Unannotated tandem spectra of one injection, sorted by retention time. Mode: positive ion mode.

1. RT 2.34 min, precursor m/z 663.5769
495.286 9
496.273 7
551.248 65
552.234 19
553.296 6
607.253 100
607.665 7
608.250 41
609.249 7
647.281 4

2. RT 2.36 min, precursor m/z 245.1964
120.014 100
158.937 22
186.993 20
199.178 26
203.897 19
217.062 73
222.244 16
222.772 21
226.043 38
228.136 21

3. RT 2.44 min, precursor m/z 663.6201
495.233 15
496.251 4
551.280 59
552.265 19
553.266 8
607.300 100
607.768 4
608.289 45
609.286 9
647.234 5

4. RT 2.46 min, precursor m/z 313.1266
110.115 28
121.144 25
123.133 30
213.147 31
257.226 100
279.084 24
293.943 31
295.067 25
296.148 40
297.204 25

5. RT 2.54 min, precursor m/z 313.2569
109.147 100
220.834 49
235.939 60
239.189 71
252.877 50
256.929 72
257.294 77
283.961 63
294.955 50
296.135 65

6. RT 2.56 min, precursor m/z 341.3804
216.138 45
263.167 80
271.073 56
273.238 63
280.991 77
282.836 52
305.179 52
321.904 100
323.061 57
325.197 48

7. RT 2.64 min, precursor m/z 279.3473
150.057 48
180.062 88
205.055 48
217.959 49
218.965 100
220.049 74
236.178 37
239.762 36
257.250 37
262.121 93

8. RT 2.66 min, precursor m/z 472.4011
234.014 54
310.089 63
312.073 42
338.100 100
340.151 38
444.188 59
445.259 67
446.301 51
455.083 48
460.085 32

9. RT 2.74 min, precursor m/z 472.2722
233.941 75
281.966 42
310.019 67
338.031 59
340.178 78
366.255 44
444.146 61
445.245 100
445.979 42
455.047 53

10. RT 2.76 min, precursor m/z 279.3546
180.024 33
205.149 29
213.960 24
219.016 27
220.021 100
245.178 36
247.032 26
249.972 30
261.071 40
263.936 26

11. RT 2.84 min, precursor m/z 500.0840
189.919 30
336.163 28
338.114 86
339.125 44
340.140 27
364.211 35
387.804 39
420.857 29
468.365 29
473.198 100

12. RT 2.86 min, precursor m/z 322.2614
147.897 17
220.050 100
233.983 19
261.948 56
267.147 17
268.991 18
277.975 49
286.897 14
293.185 27
293.956 35

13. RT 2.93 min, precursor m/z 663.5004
495.148 10
495.288 6
496.252 5
551.228 56
551.519 4
552.233 26
607.271 100
608.289 30
646.089 4

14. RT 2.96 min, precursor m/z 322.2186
176.027 29
189.991 42
206.013 28
219.996 100
261.907 30
278.014 94
293.053 37
294.863 30
303.128 20
305.952 22

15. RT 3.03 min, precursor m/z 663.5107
495.227 12
496.224 6
551.270 64
552.227 28
553.156 6
607.274 100
608.239 35

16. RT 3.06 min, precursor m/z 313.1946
103.099 75
109.147 50
158.993 45
254.889 49
257.174 100
283.931 53
284.956 42
285.995 43
298.994 39
303.842 57

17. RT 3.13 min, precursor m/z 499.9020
336.143 94
338.163 100
420.982 27
435.108 33
439.986 28
469.974 37
470.206 34
472.160 77
473.175 83
482.092 49

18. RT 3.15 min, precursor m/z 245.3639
120.107 100
121.103 32
130.022 48
217.181 69
222.128 15
226.065 55
227.179 21
228.037 51
228.998 19
234.993 19

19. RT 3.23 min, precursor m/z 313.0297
161.053 64
205.007 88
224.017 65
236.969 79
252.966 70
254.180 58
257.128 56
294.131 71
296.168 100
304.022 73

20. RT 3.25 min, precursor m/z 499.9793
336.073 82
337.096 31
338.122 100
453.173 28
470.229 41
471.094 54
472.037 51
472.248 45
473.194 53
480.930 33

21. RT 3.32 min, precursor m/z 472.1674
189.998 21
233.931 54
261.935 22
310.092 100
338.088 44
382.128 21
428.909 26
444.169 96
445.224 69
454.082 20

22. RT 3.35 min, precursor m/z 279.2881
157.917 34
165.105 48
180.087 100
181.991 36
219.000 32
243.087 50
260.067 43
261.084 51
262.074 36
263.902 35

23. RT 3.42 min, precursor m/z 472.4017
233.992 74
261.934 74
310.083 100
411.040 24
425.977 42
426.263 27
427.038 46
444.200 77
444.944 69
445.218 67

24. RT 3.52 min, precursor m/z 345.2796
169.098 13
313.040 100
314.064 21
327.092 8

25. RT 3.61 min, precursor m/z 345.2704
209.043 31
244.964 10
275.749 9
300.999 11
313.076 100
314.055 18
325.984 25
326.857 10
327.087 31
328.985 9

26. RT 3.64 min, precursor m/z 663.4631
495.203 10
496.202 5
551.255 62
552.252 26
606.967 15
607.278 100
607.649 5
608.294 33
647.236 7

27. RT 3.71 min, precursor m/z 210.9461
112.115 12
138.174 11
155.174 61
167.089 67
170.897 11
180.053 13
181.071 44
183.184 100
191.072 51
193.960 23

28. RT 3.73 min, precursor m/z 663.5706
495.180 16
496.248 8
551.244 56
552.285 18
553.215 6
607.290 100
608.262 47
609.259 7
646.215 4
647.465 6

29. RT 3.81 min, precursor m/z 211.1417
113.053 43
135.021 12
160.866 32
166.053 35
181.096 100
183.144 27
184.051 13
186.927 14
190.991 81
192.000 12

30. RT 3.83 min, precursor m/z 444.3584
276.182 74
304.188 51
305.205 21
310.092 40
338.165 17
359.265 15
415.996 16
426.207 100
426.461 22
427.200 55

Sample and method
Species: Fungi
Acquired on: amaZon X
Preparation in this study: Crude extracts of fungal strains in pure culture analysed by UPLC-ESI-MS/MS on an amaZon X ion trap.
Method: UPLC-ESI-MS/MS, amaZon X
Setting: root endosphere isolate
Material: crude extract of pure fungal culture
Data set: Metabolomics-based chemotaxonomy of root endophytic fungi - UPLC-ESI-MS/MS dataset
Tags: Endophytes, Fungi
